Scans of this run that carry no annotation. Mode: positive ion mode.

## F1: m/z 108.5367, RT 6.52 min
#m/z,abundance
87.0062,1.000
96.0105,0.873
99.9525,0.423
98.0162,0.282

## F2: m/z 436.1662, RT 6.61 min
#m/z,abundance
436.1661,1.000
359.1329,0.312
361.1472,0.063
380.3490,0.061
391.1573,0.054
265.1814,0.051
383.8630,0.050
278.9449,0.046
392.9903,0.044
360.8726,0.040
380.8693,0.040
371.0845,0.039
226.9182,0.038
194.9095,0.036

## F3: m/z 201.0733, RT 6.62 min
#m/z,abundance
178.0574,1.000
187.0619,0.391
176.9747,0.245
201.0750,0.242
158.9677,0.193
141.9339,0.116
194.9920,0.116
150.0227,0.101
192.0708,0.092
178.0194,0.089
107.0468,0.086
152.0559,0.086
171.0451,0.080
187.0334,0.076

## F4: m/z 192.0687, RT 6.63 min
#m/z,abundance
190.0635,1.000
178.0548,0.958
187.0621,0.618
181.0620,0.351
192.0702,0.319
95.1154,0.209
177.9827,0.183
128.0182,0.167
153.0375,0.167
147.0438,0.157
188.0858,0.157
169.0551,0.141
148.0451,0.136
159.0335,0.120

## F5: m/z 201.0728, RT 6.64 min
#m/z,abundance
178.0588,1.000
187.0622,0.692
201.0710,0.242
190.0665,0.178
169.0517,0.161
176.9801,0.113
194.9952,0.110
159.0457,0.083
157.0870,0.078
188.0577,0.078
197.2376,0.068
174.9686,0.062
192.0764,0.062
154.0445,0.060

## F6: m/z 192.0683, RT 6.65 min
#m/z,abundance
178.0567,1.000
187.0615,0.579
190.0644,0.323
192.0686,0.165
169.0521,0.111
171.0411,0.095
179.0600,0.081
159.0242,0.069
185.0560,0.069
155.9667,0.067
180.0517,0.067
139.0565,0.065
140.0300,0.065
159.0501,0.065

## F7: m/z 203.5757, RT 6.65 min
#m/z,abundance
178.0569,1.000
187.0630,0.748
201.0727,0.524
190.0652,0.350
199.0737,0.093
169.0542,0.076
192.0630,0.062
76.8715,0.054
151.0442,0.051
179.0589,0.048
173.0995,0.044
175.0363,0.036
180.1045,0.034
150.0176,0.033

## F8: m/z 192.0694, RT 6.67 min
#m/z,abundance
178.0562,1.000
187.0618,0.505
190.0696,0.172
185.9502,0.115
107.9562,0.102
151.0448,0.096
179.0611,0.096
186.0704,0.093
181.0174,0.089
186.9951,0.086
183.0605,0.083
192.0688,0.083
189.9429,0.077
141.0708,0.064

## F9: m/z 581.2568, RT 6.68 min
#m/z,abundance
581.2590,1.000
337.1028,0.154
579.2494,0.101
338.1011,0.048
107.0888,0.041
436.1916,0.041
485.1112,0.039
562.7916,0.038
354.9074,0.037
459.7479,0.037
502.8967,0.037
151.0668,0.036
310.8914,0.035
166.0556,0.034

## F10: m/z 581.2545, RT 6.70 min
#m/z,abundance
581.2587,1.000
579.2604,0.198
229.0844,0.116
465.3104,0.073
551.4164,0.071
360.3726,0.069
391.8636,0.069
355.1382,0.065
458.9903,0.065
515.9500,0.065
555.5388,0.065
502.9248,0.062
265.0987,0.060
517.8048,0.060

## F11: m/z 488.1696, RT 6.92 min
#m/z,abundance
488.1695,1.000
272.0524,0.598
244.0609,0.444
273.0635,0.194
410.8459,0.133
245.0688,0.107
471.1382,0.103
448.8680,0.095
259.0938,0.093
229.0895,0.088
369.8905,0.088
472.1852,0.088
201.0444,0.082
179.0365,0.078

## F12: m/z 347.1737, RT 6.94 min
#m/z,abundance
347.1709,1.000
237.0613,0.392
156.0345,0.150
291.7228,0.135
314.2189,0.127
338.1577,0.127
293.0540,0.119
248.9380,0.112
345.1356,0.112
322.9365,0.108
109.1022,0.104
146.9998,0.096
221.9694,0.092
243.1832,0.092

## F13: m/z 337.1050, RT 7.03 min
#m/z,abundance
337.1019,1.000
335.1266,0.350
294.9167,0.071
312.9298,0.067
124.0199,0.064
269.9229,0.060
303.0002,0.056
313.8484,0.052
314.8798,0.050
221.1397,0.049
307.1433,0.049
190.0563,0.047
264.0652,0.045
198.0688,0.043

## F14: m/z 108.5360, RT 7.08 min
#m/z,abundance
98.5117,1.000
105.0303,0.100
98.6158,0.060
99.2265,0.038

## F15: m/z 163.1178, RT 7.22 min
#m/z,abundance
163.1178,1.000
149.1183,0.107
141.0878,0.100
121.0879,0.051
127.0692,0.033
148.0737,0.032
121.0728,0.030
148.0891,0.028
156.0338,0.025
113.0574,0.024
149.0651,0.022
105.0582,0.021
134.0846,0.021
134.1008,0.021

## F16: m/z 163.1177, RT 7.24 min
#m/z,abundance
163.1175,1.000
141.0877,0.109
149.1187,0.092
149.1037,0.070
148.0755,0.046
135.0865,0.045
121.0891,0.025
106.0643,0.014
134.0979,0.012
120.0830,0.011
122.0819,0.011
120.0447,0.010
118.0918,0.009
134.0794,0.008

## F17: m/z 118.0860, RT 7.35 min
#m/z,abundance
118.0857,1.000
100.1043,0.086

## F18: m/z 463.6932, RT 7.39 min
#m/z,abundance
463.6940,1.000
130.0522,0.455
282.1003,0.204
335.2549,0.182
273.1108,0.175
433.2472,0.164
441.8557,0.156
283.1146,0.142
285.1038,0.142
185.0571,0.131
281.1328,0.127
461.5416,0.127
197.0652,0.120
455.2167,0.120

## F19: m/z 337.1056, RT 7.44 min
#m/z,abundance
337.1073,1.000
335.1341,0.117
310.9130,0.098
278.9089,0.096
312.8788,0.096
82.0749,0.085
296.8694,0.082
292.9820,0.078
282.1470,0.064
295.1118,0.062
243.2991,0.060
314.0882,0.060
264.2998,0.057
270.9229,0.057

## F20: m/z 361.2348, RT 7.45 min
#m/z,abundance
361.2302,1.000
271.9245,0.111
290.8866,0.098
241.1295,0.076
314.1187,0.062
340.9012,0.059
299.1653,0.057
321.3748,0.057
231.0648,0.055
217.0703,0.054
264.8656,0.054
326.8708,0.054
171.9265,0.052
318.9011,0.052

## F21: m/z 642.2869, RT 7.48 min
#m/z,abundance
642.2891,1.000
568.2593,0.110
542.2349,0.087
543.2232,0.054
583.2459,0.033
492.1870,0.028
605.2614,0.026
528.2184,0.026
133.0837,0.024
544.2410,0.024
387.9980,0.024
465.1982,0.024
491.2525,0.023
531.2372,0.023

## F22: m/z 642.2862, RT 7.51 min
#m/z,abundance
642.2863,1.000
542.2371,0.216
543.2397,0.057
568.2464,0.055
569.2546,0.039
529.2289,0.032
544.2380,0.031
362.9173,0.028
528.2134,0.023
580.4509,0.023
464.1929,0.023
465.0931,0.023
601.5482,0.022
463.2100,0.021

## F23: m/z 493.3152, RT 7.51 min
#m/z,abundance
493.3144,1.000
437.1830,0.104
465.2080,0.047
419.1785,0.045
429.3301,0.045
439.1779,0.044
195.1206,0.040
421.1681,0.039
361.6932,0.038
396.3172,0.036
368.8920,0.035
455.1945,0.035
466.0157,0.034
477.0333,0.034

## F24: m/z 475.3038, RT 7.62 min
#m/z,abundance
401.2358,1.000
373.2353,0.890
355.2272,0.531
173.1353,0.347
402.2355,0.310
327.2308,0.290
161.1390,0.249
441.5062,0.155
240.1740,0.143
381.1978,0.143
442.2091,0.139
401.3159,0.135
420.8434,0.135
374.2369,0.131

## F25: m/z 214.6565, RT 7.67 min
#m/z,abundance
193.1269,1.000
179.1119,0.464
193.9478,0.295
133.0636,0.277
131.0707,0.259
140.1009,0.250
193.0560,0.241
151.9780,0.232
161.0363,0.232
155.0730,0.223
84.9583,0.214
170.0425,0.196
180.9903,0.188
203.0671,0.188

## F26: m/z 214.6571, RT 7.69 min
#m/z,abundance
193.1258,1.000
200.1389,0.287
140.0989,0.239
171.0798,0.177
179.1132,0.163
142.0697,0.144
191.8455,0.139
201.1438,0.139
170.0547,0.134
180.0835,0.129
184.9450,0.129
168.0779,0.124
193.0647,0.124
152.1204,0.120

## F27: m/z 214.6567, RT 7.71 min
#m/z,abundance
193.1284,1.000
179.1119,0.649
193.0612,0.240
140.0983,0.186
78.9985,0.105
126.0833,0.086
205.0755,0.084
171.0395,0.081
193.1782,0.081
164.0918,0.079
200.0983,0.072
136.9319,0.070
90.9083,0.065
154.1132,0.060

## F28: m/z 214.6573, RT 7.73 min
#m/z,abundance
193.1261,1.000
179.1143,0.871
140.0963,0.669
200.1303,0.374
171.0982,0.270
150.1302,0.227
157.0815,0.221
143.9884,0.215
178.1093,0.190
126.0810,0.184
200.9664,0.184
106.0641,0.178
202.0496,0.178
187.1265,0.160

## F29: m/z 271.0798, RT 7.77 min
#m/z,abundance
271.0786,1.000
262.0792,0.515
118.9208,0.255
194.0643,0.188
210.0662,0.176
268.9397,0.159
153.1328,0.155
233.0212,0.155
154.9422,0.146
143.9814,0.138
164.9786,0.134
212.0562,0.109
239.8417,0.105
239.9256,0.105

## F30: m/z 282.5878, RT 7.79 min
#m/z,abundance
271.0806,1.000
280.0844,0.492
262.0803,0.189
272.0845,0.143
155.0849,0.098
263.0748,0.079
225.0918,0.070
186.0521,0.060
253.9689,0.056
220.8859,0.054
271.0400,0.053
273.1060,0.046
210.0630,0.042
264.0820,0.040

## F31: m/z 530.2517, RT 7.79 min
#m/z,abundance
485.1948,1.000
189.0542,0.814
486.2005,0.387
203.0681,0.378
283.1337,0.348
255.1037,0.186
284.1326,0.166
190.0573,0.122
309.1406,0.108
217.0883,0.106
131.0475,0.105
229.0852,0.096
187.0325,0.091
377.1038,0.091

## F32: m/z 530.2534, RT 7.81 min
#m/z,abundance
485.1972,1.000
189.0539,0.649
486.1964,0.391
190.0601,0.259
203.0686,0.239
255.1007,0.212
363.0939,0.119
131.0486,0.099
377.1019,0.082
159.0448,0.080
270.1188,0.080
229.0848,0.075
528.3317,0.069
277.2477,0.068

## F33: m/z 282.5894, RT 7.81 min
#m/z,abundance
271.0821,1.000
262.0740,0.455
280.0845,0.397
273.0681,0.189
225.0871,0.182
261.9828,0.128
262.2899,0.121
199.0241,0.115
264.0800,0.115
281.0796,0.111
232.9635,0.108
269.9133,0.108
271.9229,0.108
228.0614,0.104

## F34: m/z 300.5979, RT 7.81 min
#m/z,abundance
289.0878,1.000
280.0864,0.722
271.0788,0.425
262.0773,0.422
176.2210,0.278
230.9265,0.199
287.0225,0.157
211.0785,0.141
264.8881,0.137
296.0952,0.134
183.0746,0.124
226.0936,0.124
250.1007,0.124
287.0868,0.118

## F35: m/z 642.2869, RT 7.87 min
#m/z,abundance
642.2890,1.000
528.2217,0.164
529.2238,0.111
542.2318,0.085
541.2186,0.051
568.2421,0.034
561.3918,0.033
543.2368,0.032
530.2283,0.029
464.1861,0.027
465.1877,0.026
437.1717,0.020
531.2394,0.018
449.1797,0.017

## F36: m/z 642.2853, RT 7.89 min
#m/z,abundance
642.2864,1.000
528.2186,0.095
529.2230,0.095
542.2360,0.042
530.2306,0.032
541.2244,0.029
568.2567,0.024
543.2298,0.023
581.2622,0.020
464.1874,0.015
437.1822,0.015
452.1806,0.010
229.0873,0.010
640.7679,0.010

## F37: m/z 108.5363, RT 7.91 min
#m/z,abundance
98.5129,1.000
96.0082,0.177
105.0176,0.154
99.5350,0.144
89.5092,0.107
86.4985,0.104
99.4906,0.100
99.7337,0.064
100.2860,0.057
97.5160,0.047

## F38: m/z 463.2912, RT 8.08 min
#m/z,abundance
337.2727,1.000
183.0429,0.217
460.8261,0.217
433.2045,0.158
338.2720,0.140
337.2430,0.125
420.3021,0.122
394.8264,0.119
319.1638,0.110
370.6869,0.107
461.2198,0.104
297.0421,0.098
437.8660,0.098
177.1615,0.092

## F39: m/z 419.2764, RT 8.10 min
#m/z,abundance
419.2814,1.000
338.8969,0.123
393.8631,0.086
366.8717,0.068
377.8943,0.053
91.9159,0.052
241.1539,0.049
269.9230,0.049
291.1473,0.049
319.6579,0.049
394.8621,0.049
377.1107,0.047
151.0060,0.044
398.8505,0.044

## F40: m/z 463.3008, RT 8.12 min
#m/z,abundance
463.3016,1.000
337.2748,0.227
393.1920,0.053
461.3112,0.037
359.8890,0.035
397.1862,0.035
81.0716,0.034
338.2701,0.033
348.3896,0.029
457.9443,0.028
344.1644,0.027
403.1710,0.027
405.2429,0.027
407.8612,0.027

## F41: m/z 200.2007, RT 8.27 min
#m/z,abundance
200.1984,1.000
176.1320,0.064
158.0035,0.061
176.9760,0.058
176.9651,0.056
137.9828,0.052
138.0927,0.044
84.9599,0.039
84.0789,0.037
194.9084,0.037
114.9703,0.036
177.9747,0.036
184.9971,0.036
176.0135,0.034

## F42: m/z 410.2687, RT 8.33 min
#m/z,abundance
410.2684,1.000
180.0638,0.838
164.0741,0.129
107.0530,0.115
121.0287,0.115
376.8611,0.099
408.1752,0.099
257.1484,0.093
352.3605,0.090
385.3635,0.088
159.1134,0.085
323.9111,0.085
333.0724,0.085
408.7656,0.085

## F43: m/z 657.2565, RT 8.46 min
#m/z,abundance
657.2588,1.000
597.2312,0.702
598.2349,0.350
599.2286,0.275
569.2455,0.250
468.1818,0.205
467.1709,0.203
570.2410,0.145
629.2566,0.142
512.2038,0.097
467.1399,0.092
391.3411,0.090
441.1445,0.090
499.1999,0.090

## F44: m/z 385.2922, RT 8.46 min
#m/z,abundance
385.2909,1.000
323.0966,0.172
361.0520,0.154
182.9370,0.145
207.1454,0.145
259.0463,0.145
328.7777,0.145
373.8762,0.145
324.8669,0.140
306.1015,0.136
363.3601,0.136
353.8845,0.131
165.0747,0.127
321.8692,0.122

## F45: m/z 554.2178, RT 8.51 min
#m/z,abundance
554.2177,1.000
338.1021,0.320
310.1072,0.215
280.0589,0.051
311.1154,0.044
339.0972,0.030
267.0511,0.029
516.2708,0.027
255.0530,0.025
503.2307,0.023
455.7661,0.022
281.0645,0.021
310.0781,0.021
310.1437,0.020

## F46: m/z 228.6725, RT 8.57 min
#m/z,abundance
207.1422,1.000
154.1119,0.341
193.1271,0.328
185.1116,0.119
175.0390,0.106
157.0833,0.076
214.1501,0.075
211.0772,0.063
140.1000,0.047
209.1876,0.040
207.1015,0.038
171.0990,0.037
215.1598,0.037
128.9531,0.035

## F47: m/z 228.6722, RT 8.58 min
#m/z,abundance
207.1421,1.000
154.1117,0.351
193.1271,0.317
171.0956,0.165
213.0531,0.131
178.1008,0.100
142.0766,0.090
214.0665,0.088
175.0395,0.079
185.1149,0.077
173.0574,0.076
187.0742,0.067
176.0459,0.064
131.0483,0.063

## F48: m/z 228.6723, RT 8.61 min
#m/z,abundance
207.1438,1.000
175.0407,0.462
140.0943,0.329
204.9639,0.298
214.0646,0.258
159.0473,0.222
130.0462,0.209
193.1268,0.182
154.1145,0.178
196.0651,0.178
115.0566,0.164
179.1097,0.160
213.0513,0.156
153.0650,0.142

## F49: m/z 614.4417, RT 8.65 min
#m/z,abundance
614.4407,1.000
611.3096,0.285
337.1131,0.146
612.3113,0.111
161.1334,0.082
537.3839,0.077
489.9048,0.067
501.1007,0.056
386.8510,0.052
557.2633,0.050
592.3647,0.048
358.3700,0.047
287.1143,0.045
461.8206,0.045

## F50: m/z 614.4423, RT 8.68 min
#m/z,abundance
614.4399,1.000
569.9732,0.089
159.1147,0.083
295.2424,0.082
398.8735,0.074
538.1990,0.069
234.1595,0.065
201.1630,0.063
426.8422,0.063
328.8683,0.062
487.8489,0.062
503.7661,0.062
213.1352,0.060
612.7567,0.056

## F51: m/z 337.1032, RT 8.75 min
#m/z,abundance
312.8933,1.000
249.8566,0.891
151.1030,0.869
322.9118,0.761
312.0839,0.739
242.9044,0.717
249.1172,0.717
214.0738,0.696
218.8965,0.674
324.8701,0.674
162.9523,0.631
326.9109,0.631
200.8499,0.565
256.9485,0.565

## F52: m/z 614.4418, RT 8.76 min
#m/z,abundance
614.4412,1.000
415.2498,0.141
359.8599,0.101
159.1270,0.095
513.2064,0.088
89.0598,0.081
225.1268,0.077
560.7676,0.077
295.2416,0.073
394.0808,0.073
611.7466,0.073
521.1637,0.068
86.0260,0.064
233.0730,0.062

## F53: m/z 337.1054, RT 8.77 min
#m/z,abundance
337.1039,1.000
312.9167,0.158
270.9630,0.154
229.0726,0.141
293.1575,0.128
202.1707,0.111
302.1114,0.111
99.9869,0.107
158.8761,0.107
294.9200,0.103
230.0861,0.098
263.1315,0.098
291.8927,0.098
315.1782,0.098

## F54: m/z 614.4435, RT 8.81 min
#m/z,abundance
614.4383,1.000
83.0489,0.120
123.1057,0.098
333.2521,0.098
497.7977,0.098
133.0897,0.093
311.1959,0.093
304.0726,0.089
201.1261,0.084
187.1454,0.077
426.7469,0.075
435.3239,0.075
540.4262,0.075
174.1392,0.073

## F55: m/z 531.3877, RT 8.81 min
#m/z,abundance
531.3887,1.000
506.8225,0.103
494.8054,0.101
488.8029,0.087
460.8189,0.081
305.8766,0.078
468.1034,0.076
475.7441,0.074
341.7361,0.072
439.9442,0.072
99.0831,0.065
380.2303,0.065
181.9680,0.063
523.4918,0.060

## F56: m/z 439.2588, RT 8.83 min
#m/z,abundance
239.1476,1.000
412.8437,0.338
183.0379,0.297
318.8871,0.263
382.9691,0.263
368.8665,0.257
413.8456,0.243
421.2046,0.223
367.8625,0.216
404.7717,0.209
207.9984,0.203
215.0510,0.196
396.8286,0.196
409.1210,0.196

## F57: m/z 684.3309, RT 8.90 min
#m/z,abundance
684.3342,1.000
504.2175,0.080
540.2228,0.074
585.1652,0.070
624.2701,0.065
504.8122,0.059
326.8762,0.052
541.2267,0.050
505.2256,0.049
382.1274,0.046
491.2139,0.045
528.2173,0.044
645.7539,0.044
479.8081,0.041

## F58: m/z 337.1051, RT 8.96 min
#m/z,abundance
337.1057,1.000
180.0340,0.156
116.9273,0.145
178.9865,0.130
275.2077,0.126
112.1211,0.115
314.6937,0.107
227.0671,0.103
255.2115,0.095
305.1919,0.095
284.2095,0.092
276.0356,0.084
301.0142,0.084
325.8576,0.084

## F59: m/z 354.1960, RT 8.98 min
#m/z,abundance
303.1837,1.000
349.0585,0.296
285.1635,0.258
77.0072,0.176
326.1997,0.176
328.9234,0.159
332.2090,0.159
326.0017,0.150
176.9364,0.142
287.2110,0.142
155.9871,0.137
185.0966,0.129
84.9578,0.124
339.2587,0.124

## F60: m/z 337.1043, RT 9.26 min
#m/z,abundance
337.1041,1.000
335.2113,0.157
319.9201,0.153
253.8989,0.122
212.9084,0.110
127.1497,0.102
223.0047,0.102
260.1347,0.098
280.0544,0.098
294.0046,0.098
319.0163,0.098
229.9798,0.086
285.1102,0.086
291.3084,0.086

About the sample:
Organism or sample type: Citrus sinensis
Mass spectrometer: maXis 4G
Preparation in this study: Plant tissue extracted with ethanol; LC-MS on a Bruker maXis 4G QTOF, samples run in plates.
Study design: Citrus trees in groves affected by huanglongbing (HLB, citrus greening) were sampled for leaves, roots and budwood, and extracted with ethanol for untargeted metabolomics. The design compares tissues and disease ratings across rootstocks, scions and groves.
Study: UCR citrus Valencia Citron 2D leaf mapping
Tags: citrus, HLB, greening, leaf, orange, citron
